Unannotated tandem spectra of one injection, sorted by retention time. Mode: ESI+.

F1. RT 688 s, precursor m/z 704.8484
peakList <- data.frame(mass_to_charge = c(680.464, 679.460, 622.421, 621.418, 583.393, 564.380, 563.377, 554.874, 554.373, 525.853, 525.353, 506.338, 505.335, 496.833, 496.331, 467.812, 467.310, 447.293, 438.791, 438.290, 409.769, 409.268, 389.253, 380.749, 380.248, 371.243, 351.228, 331.212, 313.201, 233.178, 186.127, 175.136, 157.126, 157.107, 117.095, 115.079),
  intensity = c(37, 96, 26, 82, 30, 22, 75, 23, 33, 27, 48, 21, 81, 35, 72, 43, 86, 100, 36, 84, 30, 68, 71, 22, 49, 32, 26, 22, 30, 34, 33, 48, 26, 21, 66, 22))

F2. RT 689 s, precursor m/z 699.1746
peakList <- data.frame(mass_to_charge = c(680.462, 679.461, 621.419, 583.396, 564.381, 563.378, 554.374, 525.353, 506.337, 505.335, 496.832, 496.330, 467.812, 467.311, 447.293, 438.791, 438.290, 409.769, 409.269, 389.253, 380.748, 380.247, 371.242, 351.228, 331.213, 313.200, 233.178, 186.127, 175.137, 157.125, 157.108, 117.095, 115.079, 108.090, 99.085, 87.049),
  intensity = c(26, 81, 73, 25, 19, 63, 32, 49, 18, 86, 32, 58, 25, 61, 100, 26, 63, 23, 65, 70, 22, 54, 26, 24, 22, 26, 41, 28, 56, 27, 26, 95, 21, 25, 21, 29))

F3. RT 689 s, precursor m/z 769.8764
peakList <- data.frame(mass_to_charge = c(753.498, 737.502, 721.496, 721.166, 720.829, 706.484, 679.462, 637.413, 621.417, 591.386, 563.376, 562.874, 562.371, 533.346, 525.353, 505.335, 504.831, 504.330, 496.329, 482.318, 475.306, 467.312, 463.288, 447.292, 446.792, 446.285, 438.289, 417.265, 409.270, 405.248, 389.252, 380.247, 175.137, 157.127, 117.095, 99.085),
  intensity = c(52, 64, 61, 89, 64, 46, 60, 45, 61, 45, 58, 43, 68, 49, 55, 56, 59, 61, 60, 52, 100, 78, 46, 67, 44, 61, 56, 56, 67, 45, 57, 55, 79, 60, 86, 53))

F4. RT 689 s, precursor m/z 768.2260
peakList <- data.frame(mass_to_charge = c(765.188, 764.858, 753.493, 737.503, 721.496, 721.163, 720.827, 695.456, 679.464, 637.415, 621.415, 563.378, 562.367, 533.347, 505.335, 504.329, 475.306, 467.310, 463.288, 460.307, 447.294, 446.288, 438.291, 417.267, 409.270, 405.248, 389.252, 388.243, 380.248, 233.176, 186.128, 175.136, 157.127, 117.095, 108.090, 99.086),
  intensity = c(45, 45, 50, 61, 54, 62, 74, 44, 54, 44, 46, 53, 46, 42, 71, 59, 65, 59, 36, 42, 69, 60, 59, 55, 60, 53, 45, 37, 44, 43, 52, 87, 72, 100, 36, 66))

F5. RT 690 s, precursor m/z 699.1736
peakList <- data.frame(mass_to_charge = c(679.464, 622.425, 621.422, 583.396, 563.380, 554.378, 525.354, 506.341, 505.336, 496.835, 496.334, 467.813, 467.312, 448.300, 447.296, 438.793, 438.291, 429.286, 409.773, 409.270, 389.254, 380.250, 371.243, 351.229, 331.211, 313.201, 233.179, 186.128, 175.137, 157.127, 157.107, 117.096, 115.081, 108.091, 99.085, 87.049),
  intensity = c(72, 19, 79, 22, 83, 31, 50, 21, 89, 24, 72, 20, 77, 21, 100, 22, 79, 21, 27, 66, 82, 46, 29, 23, 25, 30, 37, 35, 58, 36, 20, 82, 29, 23, 27, 21))

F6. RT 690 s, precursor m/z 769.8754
peakList <- data.frame(mass_to_charge = c(753.497, 737.506, 721.163, 720.831, 695.462, 679.461, 637.424, 621.418, 591.391, 563.380, 562.874, 562.372, 533.350, 505.338, 504.333, 496.330, 475.809, 475.309, 467.310, 453.297, 447.295, 446.791, 446.289, 438.293, 417.267, 409.271, 405.250, 389.256, 388.249, 380.250, 233.179, 175.138, 157.126, 117.096, 115.081, 99.086),
  intensity = c(58, 70, 59, 62, 44, 62, 50, 50, 47, 56, 45, 45, 58, 61, 69, 52, 49, 71, 77, 47, 79, 53, 89, 72, 69, 71, 55, 58, 56, 54, 48, 77, 48, 100, 49, 63))

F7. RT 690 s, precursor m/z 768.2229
peakList <- data.frame(mass_to_charge = c(753.499, 737.501, 721.499, 721.160, 720.828, 695.459, 679.464, 637.414, 621.421, 591.393, 563.376, 562.372, 533.353, 505.338, 504.832, 504.331, 496.336, 475.309, 467.312, 463.292, 447.296, 446.791, 446.292, 438.290, 417.265, 409.271, 389.252, 388.249, 380.248, 233.178, 186.127, 175.137, 157.125, 117.096, 115.080, 99.085),
  intensity = c(53, 69, 51, 47, 49, 50, 78, 41, 63, 39, 80, 60, 42, 56, 43, 59, 52, 68, 68, 46, 78, 44, 78, 51, 66, 73, 39, 42, 43, 43, 47, 87, 52, 100, 41, 39))

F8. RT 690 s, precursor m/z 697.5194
peakList <- data.frame(mass_to_charge = c(679.462, 621.420, 583.394, 564.382, 563.378, 554.376, 525.859, 525.354, 506.343, 505.336, 496.833, 496.335, 467.814, 467.313, 447.296, 438.793, 438.291, 429.284, 409.771, 409.271, 389.255, 380.750, 380.251, 371.246, 351.230, 331.213, 313.201, 233.180, 186.129, 175.137, 157.126, 157.109, 117.097, 115.079, 108.091, 87.049),
  intensity = c(55, 53, 20, 21, 60, 42, 23, 43, 23, 66, 44, 76, 32, 76, 100, 39, 74, 24, 32, 75, 75, 27, 57, 20, 35, 34, 25, 44, 33, 67, 35, 25, 68, 24, 23, 27))

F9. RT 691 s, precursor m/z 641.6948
peakList <- data.frame(mass_to_charge = c(621.412, 563.379, 555.362, 549.355, 541.345, 540.365, 525.359, 518.349, 512.333, 511.343, 496.325, 490.307, 489.327, 483.307, 482.316, 460.299, 447.293, 446.288, 438.295, 424.270, 417.264, 409.268, 405.243, 403.257, 395.256, 389.248, 373.240, 360.224, 349.185, 117.097, 89.065),
  intensity = c(67, 67, 71, 56, 65, 59, 63, 57, 55, 63, 55, 58, 62, 61, 77, 63, 70, 55, 76, 70, 59, 85, 56, 60, 66, 89, 96, 59, 94, 100, 66))

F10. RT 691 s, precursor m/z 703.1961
peakList <- data.frame(mass_to_charge = c(700.465, 700.215, 699.964, 680.461, 679.457, 622.420, 621.417, 583.392, 564.377, 563.375, 554.872, 554.371, 525.853, 525.351, 505.334, 496.833, 496.330, 467.811, 467.308, 448.295, 447.293, 438.790, 438.288, 409.770, 409.268, 389.252, 380.748, 380.247, 371.240, 351.226, 313.201, 233.177, 186.126, 175.135, 157.107, 117.095),
  intensity = c(25, 30, 25, 29, 93, 25, 77, 31, 22, 76, 26, 45, 33, 65, 81, 44, 78, 46, 99, 22, 100, 41, 96, 37, 87, 71, 23, 56, 33, 35, 31, 29, 31, 52, 26, 56))

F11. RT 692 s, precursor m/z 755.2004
peakList <- data.frame(mass_to_charge = c(737.496, 709.468, 707.154, 706.817, 706.483, 706.150, 679.458, 651.428, 621.418, 569.882, 569.377, 563.375, 540.356, 535.342, 525.350, 511.336, 505.335, 496.330, 482.315, 467.812, 467.309, 453.293, 447.292, 438.791, 438.286, 424.274, 419.262, 409.270, 395.251, 389.252, 380.246, 186.126, 175.135, 157.124, 117.095, 99.084),
  intensity = c(41, 32, 35, 50, 100, 76, 25, 33, 30, 24, 40, 34, 47, 25, 30, 48, 33, 33, 53, 24, 44, 55, 43, 30, 34, 41, 31, 39, 38, 38, 31, 24, 44, 27, 43, 30))

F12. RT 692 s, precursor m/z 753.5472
peakList <- data.frame(mass_to_charge = c(750.510, 737.500, 709.470, 707.152, 706.819, 706.484, 706.148, 679.456, 651.425, 621.417, 593.387, 569.378, 563.375, 554.373, 540.354, 525.348, 511.332, 505.333, 496.329, 482.818, 482.313, 477.302, 453.295, 447.291, 438.289, 424.272, 419.259, 409.269, 395.252, 389.251, 380.248, 233.176, 186.127, 175.137, 157.126, 117.095),
  intensity = c(51, 61, 47, 38, 75, 100, 94, 50, 33, 47, 34, 32, 43, 33, 45, 33, 55, 41, 50, 31, 45, 37, 74, 50, 41, 51, 45, 50, 40, 31, 39, 46, 38, 55, 41, 73))

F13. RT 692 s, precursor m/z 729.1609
peakList <- data.frame(mass_to_charge = c(726.161, 725.827, 725.493, 707.486, 707.151, 706.819, 706.484, 706.149),
  intensity = c(6, 8, 10, 15, 34, 74, 93, 100))

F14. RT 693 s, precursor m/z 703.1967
peakList <- data.frame(mass_to_charge = c(700.469, 700.218, 699.969, 680.465, 679.461, 622.423, 621.420, 583.395, 564.381, 563.378, 554.877, 554.373, 525.855, 525.352, 505.335, 496.834, 496.332, 467.812, 467.311, 447.294, 438.792, 438.289, 429.284, 409.770, 409.270, 389.252, 380.749, 380.248, 371.242, 351.226, 331.212, 313.201, 233.178, 186.128, 175.137, 117.095),
  intensity = c(32, 32, 26, 29, 95, 25, 82, 33, 22, 67, 25, 48, 37, 58, 77, 39, 87, 46, 95, 98, 40, 100, 24, 38, 85, 67, 22, 61, 26, 30, 27, 29, 25, 27, 41, 60))

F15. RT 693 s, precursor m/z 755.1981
peakList <- data.frame(mass_to_charge = c(737.499, 709.472, 707.152, 706.820, 706.486, 706.154, 679.460, 621.420, 569.381, 563.379, 540.357, 535.347, 525.351, 511.338, 505.335, 496.836, 496.333, 482.316, 477.302, 467.311, 453.797, 453.296, 447.295, 438.795, 438.290, 424.274, 419.263, 409.269, 395.252, 389.251, 380.248, 361.220, 175.137, 157.126, 117.095, 99.085),
  intensity = c(63, 40, 32, 66, 100, 72, 45, 54, 36, 41, 54, 35, 51, 57, 52, 32, 51, 80, 41, 67, 44, 80, 66, 39, 61, 68, 49, 79, 50, 46, 51, 36, 51, 45, 67, 40))

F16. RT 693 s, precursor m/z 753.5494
peakList <- data.frame(mass_to_charge = c(737.503, 709.473, 706.822, 706.490, 706.150, 679.460, 651.428, 621.418, 593.388, 569.380, 563.376, 540.357, 525.353, 511.337, 505.335, 496.833, 496.329, 482.820, 482.316, 477.308, 467.313, 453.295, 447.295, 438.792, 438.291, 424.275, 419.263, 409.270, 395.254, 389.251, 380.248, 233.178, 175.136, 157.126, 117.096, 99.086),
  intensity = c(57, 44, 94, 100, 84, 42, 44, 47, 40, 41, 48, 47, 38, 58, 67, 34, 45, 34, 67, 45, 52, 57, 59, 34, 71, 57, 45, 52, 49, 53, 35, 43, 68, 49, 86, 39))

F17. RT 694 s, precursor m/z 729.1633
peakList <- data.frame(mass_to_charge = c(726.498, 726.167, 725.832, 725.498, 707.825, 707.492, 707.155, 706.821, 706.487, 706.151),
  intensity = c(6, 16, 17, 15, 7, 16, 35, 73, 96, 100))

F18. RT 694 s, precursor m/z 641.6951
peakList <- data.frame(mass_to_charge = c(639.393, 612.419, 583.393, 581.351, 563.360, 554.369, 547.365, 534.347, 525.357, 518.345, 505.332, 496.831, 496.327, 490.320, 489.324, 476.301, 467.814, 467.313, 460.299, 447.277, 438.289, 431.287, 409.272, 403.258, 373.244, 177.114, 117.095),
  intensity = c(52, 60, 60, 82, 84, 70, 60, 54, 67, 59, 77, 61, 90, 53, 74, 70, 56, 97, 71, 76, 100, 77, 95, 57, 58, 54, 76))

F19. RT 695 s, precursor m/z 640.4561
peakList <- data.frame(mass_to_charge = c(592.888, 592.376, 583.407, 576.387, 563.370, 554.884, 554.378, 547.365, 534.356, 525.861, 525.361, 505.322, 496.839, 496.336, 491.324, 489.314, 483.320, 467.313, 460.306, 447.296, 438.787, 438.290, 409.272, 389.253, 380.250, 373.239, 349.187, 157.127, 117.095, 87.051),
  intensity = c(38, 45, 45, 43, 100, 57, 41, 36, 46, 73, 85, 43, 36, 67, 43, 42, 44, 88, 69, 57, 63, 83, 90, 43, 47, 38, 57, 37, 58, 38))

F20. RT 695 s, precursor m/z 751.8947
peakList <- data.frame(mass_to_charge = c(737.510, 709.474, 706.826, 706.491, 706.157, 679.468, 651.439, 621.426, 569.381, 563.382, 540.864, 540.361, 525.356, 511.341, 505.342, 496.335, 482.822, 482.319, 477.309, 467.316, 453.800, 453.299, 447.296, 438.293, 424.779, 424.277, 419.267, 409.272, 395.257, 389.257, 380.250, 233.180, 175.137, 157.127, 117.096, 99.085),
  intensity = c(84, 56, 47, 76, 67, 60, 49, 60, 61, 45, 44, 66, 47, 70, 50, 58, 52, 75, 50, 74, 51, 100, 77, 69, 47, 95, 60, 84, 74, 49, 52, 49, 72, 59, 84, 46))

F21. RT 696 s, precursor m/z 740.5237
peakList <- data.frame(mass_to_charge = c(740.515, 738.506, 737.508, 723.489, 721.502, 721.166, 720.834, 679.470, 621.421, 563.376, 549.367, 547.371, 525.358, 505.341, 496.839, 496.337, 491.324, 489.834, 489.327, 467.814, 467.315, 460.808, 460.304, 447.298, 438.291, 433.280, 431.284, 409.273, 402.263, 380.252, 313.203, 186.130, 179.120, 175.136, 117.096, 99.086),
  intensity = c(100, 3, 5, 4, 8, 12, 9, 5, 4, 5, 4, 5, 5, 4, 4, 6, 5, 4, 5, 4, 6, 4, 5, 5, 5, 5, 5, 5, 6, 4, 3, 4, 4, 4, 5, 3))

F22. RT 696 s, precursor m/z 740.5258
peakList <- data.frame(mass_to_charge = c(737.502, 723.490, 721.500, 721.161, 720.827, 679.460, 665.448, 621.418, 563.380, 554.373, 525.857, 525.355, 518.344, 505.337, 496.335, 491.323, 489.324, 467.815, 467.313, 460.803, 460.302, 447.295, 438.291, 433.280, 431.281, 409.269, 402.763, 402.263, 389.254, 380.251, 373.243, 175.137, 157.125, 117.095, 115.080, 99.085),
  intensity = c(94, 71, 71, 80, 100, 56, 45, 85, 67, 54, 43, 45, 44, 68, 77, 55, 77, 46, 84, 43, 91, 100, 84, 62, 62, 73, 42, 44, 60, 53, 48, 68, 44, 77, 45, 72))

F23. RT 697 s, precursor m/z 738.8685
peakList <- data.frame(mass_to_charge = c(736.739, 736.501, 736.172, 735.834, 735.498, 723.491, 721.166, 720.828, 679.466, 621.419, 607.400, 554.377, 547.366, 525.856, 518.344, 505.336, 496.333, 491.320, 489.322, 467.810, 467.313, 460.304, 447.292, 438.289, 433.283, 431.784, 431.285, 409.268, 402.265, 389.252, 380.247, 233.176, 175.137, 157.125, 117.096, 115.081),
  intensity = c(47, 48, 56, 76, 100, 58, 35, 48, 49, 40, 35, 36, 36, 33, 42, 56, 39, 42, 64, 37, 62, 55, 52, 46, 50, 33, 42, 80, 34, 46, 36, 42, 73, 38, 59, 33))

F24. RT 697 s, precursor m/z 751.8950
peakList <- data.frame(mass_to_charge = c(737.502, 709.470, 706.818, 706.488, 706.151, 679.460, 651.430, 621.422, 598.401, 593.386, 569.380, 563.381, 540.360, 525.353, 511.338, 505.337, 496.336, 482.318, 467.816, 467.309, 453.799, 453.298, 447.294, 438.292, 431.284, 424.274, 419.264, 409.271, 395.256, 389.253, 380.251, 233.178, 175.137, 157.126, 117.096, 99.086),
  intensity = c(61, 51, 39, 45, 57, 56, 53, 52, 44, 40, 62, 40, 54, 43, 60, 67, 48, 100, 40, 65, 43, 77, 63, 69, 39, 66, 60, 65, 57, 52, 51, 42, 71, 46, 79, 42))

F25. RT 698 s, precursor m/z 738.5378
peakList <- data.frame(mass_to_charge = c(736.492, 736.174, 735.839, 735.500, 735.167, 723.493, 679.466, 665.444, 621.419, 607.403, 563.378, 549.363, 547.364, 525.353, 518.846, 518.345, 505.338, 496.332, 491.320, 489.825, 489.326, 467.308, 460.300, 447.295, 438.791, 438.288, 433.282, 431.282, 409.266, 402.263, 389.252, 351.228, 175.137, 157.128, 117.096, 99.086),
  intensity = c(67, 65, 98, 91, 50, 78, 79, 72, 75, 55, 70, 49, 62, 51, 51, 78, 92, 71, 61, 53, 100, 72, 78, 77, 63, 77, 66, 88, 62, 55, 56, 53, 95, 56, 93, 50))

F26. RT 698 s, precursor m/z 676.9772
peakList <- data.frame(mass_to_charge = c(675.465, 674.956, 674.696, 674.452, 623.406, 621.416, 613.410, 606.400, 591.392, 584.387, 562.367, 533.352, 526.345, 511.333, 496.335, 490.313, 468.303, 453.292, 449.270, 447.297, 439.282, 417.267, 410.256, 409.269, 389.252, 381.240, 380.246, 374.235, 233.177, 133.090, 117.095, 99.086),
  intensity = c(77, 71, 88, 69, 61, 55, 59, 65, 62, 75, 88, 70, 77, 56, 77, 56, 71, 62, 60, 74, 59, 61, 62, 63, 57, 67, 62, 55, 65, 55, 100, 68))

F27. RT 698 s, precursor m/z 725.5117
peakList <- data.frame(mass_to_charge = c(722.492, 722.234, 722.169, 721.834, 721.497, 707.484, 707.158, 706.822, 706.488, 706.152, 679.463, 621.415, 563.377, 554.369, 525.852, 525.354, 505.339, 496.834, 496.333, 467.810, 467.309, 447.295, 438.793, 438.293, 409.769, 409.269, 389.252, 380.247, 371.243, 351.228, 313.201, 186.127, 175.136, 117.095, 87.050),
  intensity = c(10, 8, 10, 18, 9, 11, 28, 68, 100, 93, 14, 11, 11, 9, 6, 12, 9, 6, 16, 8, 16, 19, 7, 22, 9, 16, 11, 14, 6, 6, 6, 8, 10, 9, 8))

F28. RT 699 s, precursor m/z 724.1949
peakList <- data.frame(mass_to_charge = c(722.493, 722.232, 722.165, 721.983, 721.829, 721.498, 721.163, 720.828, 707.160, 706.821, 706.488, 706.152, 679.462, 621.419, 563.375, 554.369, 525.350, 505.338, 496.836, 496.331, 467.812, 467.312, 447.294, 438.791, 438.290, 409.270, 389.254, 380.251, 371.242, 186.128, 175.137, 157.127, 157.108, 117.096, 115.080, 87.049),
  intensity = c(10, 7, 17, 8, 29, 59, 100, 65, 7, 23, 59, 54, 9, 11, 10, 8, 8, 12, 6, 12, 7, 11, 12, 7, 10, 14, 10, 8, 6, 9, 9, 7, 6, 10, 6, 6))

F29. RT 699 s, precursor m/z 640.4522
peakList <- data.frame(mass_to_charge = c(637.434, 621.417, 581.363, 563.372, 554.872, 554.377, 525.353, 496.318, 483.307, 467.315, 465.282, 461.302, 447.293, 438.289, 418.251, 409.774, 409.268, 407.226, 389.251, 371.243, 367.220, 360.219, 351.228, 349.189, 162.053, 133.092, 117.096, 115.079, 99.084, 87.049),
  intensity = c(44, 51, 46, 39, 41, 48, 46, 39, 52, 46, 40, 39, 75, 57, 46, 51, 70, 48, 75, 43, 43, 43, 47, 44, 51, 50, 100, 52, 54, 48))

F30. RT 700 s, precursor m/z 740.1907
peakList <- data.frame(mass_to_charge = c(737.503, 723.487, 679.462, 665.446, 621.421, 563.379, 549.362, 547.366, 525.353, 518.844, 518.347, 505.336, 496.835, 496.334, 491.322, 489.828, 489.324, 467.815, 467.311, 460.806, 460.302, 447.295, 438.293, 433.280, 431.784, 431.283, 409.270, 402.262, 389.253, 380.250, 375.239, 373.241, 186.127, 175.137, 157.127, 117.095),
  intensity = c(74, 61, 62, 63, 52, 58, 42, 47, 64, 42, 51, 53, 49, 59, 72, 41, 86, 45, 73, 43, 90, 58, 100, 61, 42, 79, 84, 57, 66, 54, 53, 44, 41, 60, 39, 68))

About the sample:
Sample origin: Mus musculus
Instrument: impact
Material: feces
Infection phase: post
Time: day 24 post-infection
Health: healthy
Extract: 50% methanol
Latitude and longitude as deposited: 32.84 N, 117.26 W
Treatment: uninfected control
Method: LC-MS C18 positive ESI, maXis Impact
